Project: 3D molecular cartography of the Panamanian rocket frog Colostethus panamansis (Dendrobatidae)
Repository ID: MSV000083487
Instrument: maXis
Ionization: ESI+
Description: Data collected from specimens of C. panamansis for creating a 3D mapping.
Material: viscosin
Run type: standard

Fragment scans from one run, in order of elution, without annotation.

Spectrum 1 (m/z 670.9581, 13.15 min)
strong (>30%): 670.959
medium (5-30%): 175.134 233.172 117.088 669.421 389.242 313.200 591.312 563.371 99.079 187.091 253.044 669.342
weak (<5%): 661.432 607.495 669.312 157.122 589.271 273.206 100.072 447.291 547.313

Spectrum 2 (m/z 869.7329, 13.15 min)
strong (>30%): 869.723
medium (5-30%): 319.218 613.476 867.699 299.060 593.336 592.526 867.531 223.065 828.981 594.328 551.497
weak (<5%): 539.332 355.063 537.321 573.484 263.240 593.492 867.493 867.058 117.090 115.071

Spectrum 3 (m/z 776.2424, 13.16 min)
strong (>30%): 355.067 359.027 299.061
medium (5-30%): 371.102 356.071 223.062 341.017 357.070 285.007 429.091 281.048 360.024 297.079 300.062 430.090 342.013 372.100 361.030 207.032 167.052 225.045
weak (<5%): 266.998

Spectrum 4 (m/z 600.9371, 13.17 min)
strong (>30%): 157.124 543.309 235.138 235.157 99.082 545.320 319.184 210.197 115.072 193.138 487.324 255.164 371.238 156.939 518.342 424.020 215.167 216.162 389.246 397.288 161.899 377.298

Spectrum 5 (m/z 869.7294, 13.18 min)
strong (>30%): 869.721
medium (5-30%): 223.061 319.220 613.462 592.490 867.703 283.033 554.010 593.351 320.219 595.330 538.329 584.267 282.155 247.170 491.314 299.060 702.430
weak (<5%): 551.487 284.027 537.311 393.109

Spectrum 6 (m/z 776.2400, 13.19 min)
strong (>30%): 355.069 356.070 359.025
medium (5-30%): 299.060 371.103 223.063 341.015 281.053 285.009 429.087 357.068 225.043 267.000 445.113 360.029 149.041 372.100 300.065 224.065 431.084 430.084 286.011

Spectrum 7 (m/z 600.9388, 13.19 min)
strong (>30%): 157.123 215.166 99.082
medium (5-30%): 543.311 331.250 479.283 591.869 165.056 373.317 251.153 285.236 313.199 115.077 531.421 177.133 158.126 234.172 389.233 371.249 117.088 293.165 505.338

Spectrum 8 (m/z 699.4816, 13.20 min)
strong (>30%): 355.068 371.097 359.033 299.062 697.343 233.177 357.074 297.087 223.065 331.205 356.069
medium (5-30%): 185.115 430.294 429.100 116.079 177.133 281.049 157.118 175.133 416.228 285.018 415.041

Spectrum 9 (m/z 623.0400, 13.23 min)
strong (>30%): 540.006 623.036 477.990 393.971 558.014
medium (5-30%): 413.979 457.984 415.972 351.957 455.995 475.985 621.419 287.944 291.936 541.012 333.962 352.939 331.955 292.918 285.015 391.980 395.975

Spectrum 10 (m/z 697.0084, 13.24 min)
strong (>30%): 233.173 175.134 117.089
medium (5-30%): 371.255 291.216 177.105 488.320 563.365 244.169 313.696 274.188 389.244 487.316 173.115 525.342 355.068 399.997 331.230 543.351 271.717 331.202 193.132

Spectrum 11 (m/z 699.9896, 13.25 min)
strong (>30%): 355.070 683.524 698.464 371.103 223.064 233.171 175.129 372.104
medium (5-30%): 684.519 234.176 429.079 357.069 266.993 297.082 299.058 359.017 449.298 177.106 603.398 429.278 247.841 445.140

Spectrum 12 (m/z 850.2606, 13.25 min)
strong (>30%): 355.070 356.075 371.097 429.086 299.062
medium (5-30%): 359.033 285.008 223.064 357.071 225.046 341.015 373.091 445.120 281.049 300.070 297.082 431.085 372.099 149.050 224.065 415.036 268.002

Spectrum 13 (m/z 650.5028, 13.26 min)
strong (>30%): 650.494 462.355
medium (5-30%): 292.221 463.346 381.254 293.241 647.439
weak (<5%): 464.366 211.131 287.160 648.394 433.257 635.612 138.000 480.357 130.092 596.325 648.556 332.974 133.042 173.085 462.294

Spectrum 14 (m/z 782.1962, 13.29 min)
strong (>30%): 782.192 357.066
medium (5-30%): 355.074 223.067 779.516 373.094 371.095 300.073 224.064 356.073 281.053 359.065 286.015 285.007 359.037 343.015 299.058 302.061 358.062 225.064 342.020 431.092

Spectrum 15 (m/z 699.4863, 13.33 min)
strong (>30%): 699.477
medium (5-30%): 175.131
weak (<5%): 117.093 233.175 186.124 331.209 311.296 355.074 291.217 545.374 299.061 697.349 697.505 371.101 389.253 359.025 429.283 447.296 679.453 273.183 487.321 215.146

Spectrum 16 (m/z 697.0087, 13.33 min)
strong (>30%): 175.133 233.174 117.092 186.121 291.212
medium (5-30%): 311.298 331.207 157.104 118.094 389.255 215.147 313.197 429.273 487.331 694.446 679.457 565.394 546.359 621.426 693.449 101.097 563.376

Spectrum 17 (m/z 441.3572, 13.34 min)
strong (>30%): 441.354
medium (5-30%): 312.180 313.188 298.151
weak (<5%): 252.235 410.247 182.126 155.114 209.113 439.311 216.149 339.169 368.253 107.083 157.119 113.110 234.119 283.179 378.251 396.238 394.352 423.165

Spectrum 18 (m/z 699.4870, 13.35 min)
strong (>30%): 699.477
medium (5-30%): 233.173 117.092
weak (<5%): 175.134 355.070 186.125 371.097 291.219 697.346 429.277 679.465 311.290 157.122 371.243 255.159 359.030 356.066 621.422 545.364 313.196 273.195 447.299

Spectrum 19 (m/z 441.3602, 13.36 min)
strong (>30%): 441.358
medium (5-30%): 312.185 103.128 208.135 131.118 137.097 207.113 365.187 397.241 105.074 217.097 284.187 331.167 439.322 205.049
weak (<5%): 99.041 403.281 253.103 378.241

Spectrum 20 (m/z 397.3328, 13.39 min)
strong (>30%): 397.329
medium (5-30%): 336.226 394.342 395.343 281.294 248.164 201.126 323.261
weak (<5%): 354.203 134.093 229.097 278.181 195.132 207.130 224.132 265.147 351.202

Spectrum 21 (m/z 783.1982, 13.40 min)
strong (>30%): 781.188
medium (5-30%): 357.065 358.060 299.065 300.059 225.047 356.059 373.102 761.554 432.077 431.089 781.513 267.995 779.855 227.117
weak (<5%): 341.005 344.970 209.026 643.353 227.035

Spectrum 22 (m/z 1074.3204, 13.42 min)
strong (>30%): 355.068 371.100 429.089
medium (5-30%): 356.070 359.029 299.058 445.118 372.103 373.099 341.016 430.091 281.051 357.065 285.010 223.061 431.087 446.115 300.060 297.081 447.113 415.035 503.103

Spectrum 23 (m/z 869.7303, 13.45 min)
strong (>30%): 869.721
medium (5-30%): 319.226 613.482 592.497
weak (<5%): 552.506 593.519 183.104 867.709 867.579 352.074 279.231 141.052 586.466 95.086 214.982 317.092 866.615 229.087 372.100 239.238 318.993 223.066

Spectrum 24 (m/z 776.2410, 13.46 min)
strong (>30%): 355.071 299.062 359.028 223.063
medium (5-30%): 371.102 356.071 281.052 341.016 285.010 429.092 357.068 430.093 297.081 360.029 225.042 300.061 266.999 372.101 167.056 373.089 445.123 301.061

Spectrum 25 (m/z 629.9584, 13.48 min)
strong (>30%): 157.122 223.065
medium (5-30%): 355.063 503.307 299.064 215.171 300.064 371.120 175.133 233.171 356.072 95.085 341.018 359.030 357.065 429.282 158.127 295.183 596.343 469.318 429.095 293.132

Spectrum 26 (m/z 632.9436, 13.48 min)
strong (>30%): 632.935
medium (5-30%): 206.143 157.117 115.077 236.057 215.162 526.286 577.306 266.997 411.273 631.432 373.069 595.338 233.175 273.210 589.297 613.445 270.990 431.397 301.068 353.226 593.349

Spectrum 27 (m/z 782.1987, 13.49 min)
strong (>30%): 782.190 357.067 355.070
medium (5-30%): 356.069 358.069 299.064 301.058 361.023 300.063 431.086 343.015 371.100 223.062 359.030 373.099 285.009 342.018 281.050 360.026 225.060 359.065 225.045

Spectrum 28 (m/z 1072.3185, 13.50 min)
strong (>30%): 355.069 371.100 356.070 429.090
medium (5-30%): 299.060 359.028 445.119 430.088 372.098 357.070 281.051 223.066 373.096 285.008 446.125 341.019 360.026 297.080 431.090 239.094 300.064 503.112

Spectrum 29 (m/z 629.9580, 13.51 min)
strong (>30%): 157.122 355.077 223.063 281.054 429.283
medium (5-30%): 356.082 158.129 371.105 267.009 628.404 115.078 215.165 593.342 313.277 299.064 323.215 585.399 233.176 371.236 138.133 141.982 309.160

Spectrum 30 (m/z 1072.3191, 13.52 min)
strong (>30%): 355.069 371.101 429.088
medium (5-30%): 356.071 359.029 299.061 372.103 357.063 445.118 281.052 373.095 430.091 341.019 431.088 223.064 285.011 300.060 360.027 297.082 446.121 415.032 361.023

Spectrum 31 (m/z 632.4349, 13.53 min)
strong (>30%): 632.427
medium (5-30%): 157.120 429.269
weak (<5%): 577.308 611.393 371.238 233.180 299.072 159.132 567.247 268.990 207.145 225.050 357.232 415.266 447.312 630.553 235.156 592.316 318.183 351.235 372.100

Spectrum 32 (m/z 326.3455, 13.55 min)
strong (>30%): 326.342 256.262
medium (5-30%): 324.330 144.137 283.161 266.133 190.079 142.995 265.149 114.092 223.113 267.146 199.111 280.153 123.042 292.203 260.138 282.164 324.239 181.092 216.036 281.152

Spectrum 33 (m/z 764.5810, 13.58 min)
strong (>30%): 102.126
medium (5-30%): 101.069 252.057 103.130 467.348 609.303 225.042 331.107
weak (<5%): 402.010 525.378 280.233 761.605 239.094 334.241 174.091 355.074 761.447 401.237 580.384 224.066 621.390

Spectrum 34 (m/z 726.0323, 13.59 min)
strong (>30%): 685.435 686.438
medium (5-30%): 175.132 687.437 233.173 115.075 186.126 663.448 117.087 553.370 244.163 251.178
weak (<5%): 608.404 187.132 723.540 158.110 495.273 426.325 224.189

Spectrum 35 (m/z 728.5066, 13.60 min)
strong (>30%): 728.497 685.438 686.436
medium (5-30%): 687.443 175.132 726.362 186.122 725.374 313.189 233.176
weak (<5%): 407.290 133.100 97.106 117.094 234.169

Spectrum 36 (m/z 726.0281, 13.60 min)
strong (>30%): 685.437 686.436
medium (5-30%): 117.092 175.134 186.122 233.172 291.219 687.436 349.256 663.445 688.432 607.402 215.147 157.121
weak (<5%): 255.162 389.243 495.266 429.282 176.137 563.383

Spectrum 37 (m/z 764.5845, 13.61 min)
strong (>30%): 102.126
medium (5-30%): 101.075 762.523 287.145 265.265 133.089 396.195 102.093 467.362 217.183 131.083 125.095 579.352 283.048 281.243 761.507
weak (<5%): 265.109 590.407 267.043 486.864 233.225 247.170

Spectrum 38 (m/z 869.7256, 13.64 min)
strong (>30%): 869.716
medium (5-30%): 613.484 319.221 225.040 593.333 592.490
weak (<5%): 223.071 591.502 552.507 867.691 867.527 321.228 425.075 329.326 614.486 840.481 551.517 122.958 703.449 492.420 223.133 574.498

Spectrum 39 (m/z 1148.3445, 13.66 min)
strong (>30%): 355.071 371.099 429.087 356.070 372.101 299.062
medium (5-30%): 359.028 373.094 445.119 357.069 297.080 430.084 446.123 239.094 281.050 447.120 300.062 503.099 285.014 432.091 225.046 223.059

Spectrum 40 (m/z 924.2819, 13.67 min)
strong (>30%): 355.069 371.104 429.085 299.061 359.023
medium (5-30%): 356.070 223.062 285.003 445.118 297.085 357.064 281.055 372.101 373.090 921.755 430.091 286.000 341.019 283.030 361.031 342.018 922.766

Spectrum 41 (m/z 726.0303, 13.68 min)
strong (>30%): 175.130 233.174 117.089 685.436 686.442 389.255 291.223 186.122
medium (5-30%): 234.175 215.144 429.284 176.132 157.101 118.089 115.070 313.198 621.409 545.346 349.257 488.344 603.413 487.328

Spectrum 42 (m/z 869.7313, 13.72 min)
strong (>30%): 869.719
medium (5-30%): 319.227 613.483 425.082 592.495
weak (<5%): 320.233 355.072 591.491 867.584 239.240 614.477 175.036 573.511 261.213 554.019 299.066 393.103 593.311 98.103 147.118 361.054 552.506

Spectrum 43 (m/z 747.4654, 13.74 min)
strong (>30%): 747.466
medium (5-30%): 729.456 745.558 265.855 745.489 743.525
weak (<5%): 405.266 577.517 639.246 682.331 694.465 580.538 355.309 378.099 463.227 351.235 527.300 709.505 744.448 311.300

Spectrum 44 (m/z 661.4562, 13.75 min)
strong (>30%): 661.453
medium (5-30%): 157.117 659.483 215.166 333.212 118.103 595.186 371.260
weak (<5%): 373.238 459.292 658.419 332.248 643.438 585.393 205.099 580.403 323.022 496.271

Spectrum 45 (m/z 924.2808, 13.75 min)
strong (>30%): 355.071 356.070 429.087
medium (5-30%): 299.063 371.100 359.022 341.018 281.052 357.059 285.013 430.086 445.119 361.027 921.650 300.050 297.086 223.060 431.076 319.222 372.114 358.085 225.034

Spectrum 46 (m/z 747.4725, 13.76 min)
strong (>30%): 747.465
medium (5-30%): 730.462 729.442
weak (<5%): 352.176 712.127 744.546 101.073 745.525 731.514 327.003 607.380 659.338 324.215 661.278 155.191 659.480 548.352 681.263

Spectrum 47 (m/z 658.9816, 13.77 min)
strong (>30%): 157.123 412.272 580.439 115.074 216.170 206.145 264.182 295.182 252.104 313.273 175.135 429.288 655.338 657.372 273.208 528.371 389.288 139.067 527.362
medium (5-30%): 123.040 624.469 353.223

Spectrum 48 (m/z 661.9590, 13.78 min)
strong (>30%): 661.958
weak (<5%): 264.186 659.515 284.111 585.348 590.047 157.116 235.154 659.463 263.062 429.284 643.443 215.166 387.239 255.157 289.104 430.275 569.271 489.355 565.410 660.262

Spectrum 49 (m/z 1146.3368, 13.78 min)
strong (>30%): 355.068 371.101 429.090 356.070 359.029
medium (5-30%): 372.102 430.102 341.019 357.070 299.056 445.118 239.097 342.015 373.103 223.068 446.114 360.032 281.053 297.082 431.074 447.106 416.049

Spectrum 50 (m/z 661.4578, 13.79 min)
strong (>30%): 661.449
weak (<5%): 641.432 353.227 659.545 659.577 157.120 469.324 235.160 385.191 175.027 215.164 563.369 115.078 174.119 192.978 371.239 496.814 659.510 495.263 455.994 99.068 267.056

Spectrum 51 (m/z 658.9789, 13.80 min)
strong (>30%): 177.119 215.158 157.124 545.364 99.081 411.264 133.090 611.621 641.919 409.260 655.290 134.091 371.247 657.472 640.914 601.544 235.163 259.131 176.135 149.059 625.562 255.154

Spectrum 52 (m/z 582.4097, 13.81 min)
strong (>30%): 582.404
medium (5-30%): 287.163 321.314 118.099 579.434 543.380 231.209 579.317 225.141
weak (<5%): 268.971 491.190

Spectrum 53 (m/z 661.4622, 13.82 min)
strong (>30%): 157.123 177.122 371.237 658.405 233.184 551.341
medium (5-30%): 643.429 659.518 573.188 659.460 447.303 427.244 469.322 157.099 115.077 401.004 343.176 640.927 299.213 215.116 496.268 331.238

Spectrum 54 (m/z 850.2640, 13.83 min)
strong (>30%): 355.070 299.061
medium (5-30%): 371.099 429.090 359.031 285.010 356.069 430.095 297.081 360.036 223.062 281.051 373.104 225.040 372.103 341.026 224.067 445.121 847.598 267.001 221.080 226.044

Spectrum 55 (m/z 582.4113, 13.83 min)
strong (>30%): 582.403
medium (5-30%): 541.357 182.181
weak (<5%): 239.229 558.005 375.296 400.228 553.362 530.231 546.308 170.076 467.391 471.244 579.564 543.033 283.158 291.140 326.305 457.163 544.295

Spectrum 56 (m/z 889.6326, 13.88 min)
strong (>30%): 889.623
medium (5-30%): 227.199
weak (<5%): 228.200 577.526 885.659 591.496 853.302 231.158 97.064 271.219 886.692 367.256 887.565 159.136 299.054 575.525 165.123 705.432 211.125 480.222 592.508 885.610

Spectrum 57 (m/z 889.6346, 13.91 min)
strong (>30%): 889.623
medium (5-30%): 227.199 886.687 591.493 228.200 885.712 887.707 851.638
weak (<5%): 729.319 821.400 617.500 534.307 887.582 296.054 289.082 577.518 121.098 738.515 809.016 887.233 233.187 206.819

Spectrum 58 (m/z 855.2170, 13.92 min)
strong (>30%): 355.068 356.065 284.044 853.575 357.061 301.061 853.321 360.026 225.041 223.061 852.527 300.063
medium (5-30%): 149.045 359.039 206.136 361.021 286.010 727.307 281.052 282.059 375.221 580.529

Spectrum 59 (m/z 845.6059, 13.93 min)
strong (>30%): 845.593
medium (5-30%): 227.199
weak (<5%): 228.200 355.066 843.609 843.696 843.547 844.064 770.842 723.309 842.649 842.171 591.503 229.211 429.095 281.155 552.504 653.336 387.194 667.262 147.060 239.093

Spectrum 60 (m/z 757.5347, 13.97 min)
strong (>30%): 757.538
weak (<5%): 227.197 228.201 415.060 430.100 429.091 156.176 559.521 539.337 516.341 285.131 223.058 753.990 329.193 755.525 319.232 300.082 613.472 659.382 191.065 470.350 117.094

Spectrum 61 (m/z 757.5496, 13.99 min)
strong (>30%): 757.539
weak (<5%): 228.203 227.200 281.053 299.065 229.198 225.045 691.513 175.116 415.036 674.696 503.119 429.093 754.352 267.001 322.086 728.496 282.072

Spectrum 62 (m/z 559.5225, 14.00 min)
strong (>30%): 559.517
weak (<5%): 556.455 151.069 307.856 285.034 557.416 367.139 515.424 277.101 246.101 205.038 251.028 470.854 513.252

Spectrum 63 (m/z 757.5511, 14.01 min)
strong (>30%): 757.542
weak (<5%): 227.202 228.202 557.378 229.202
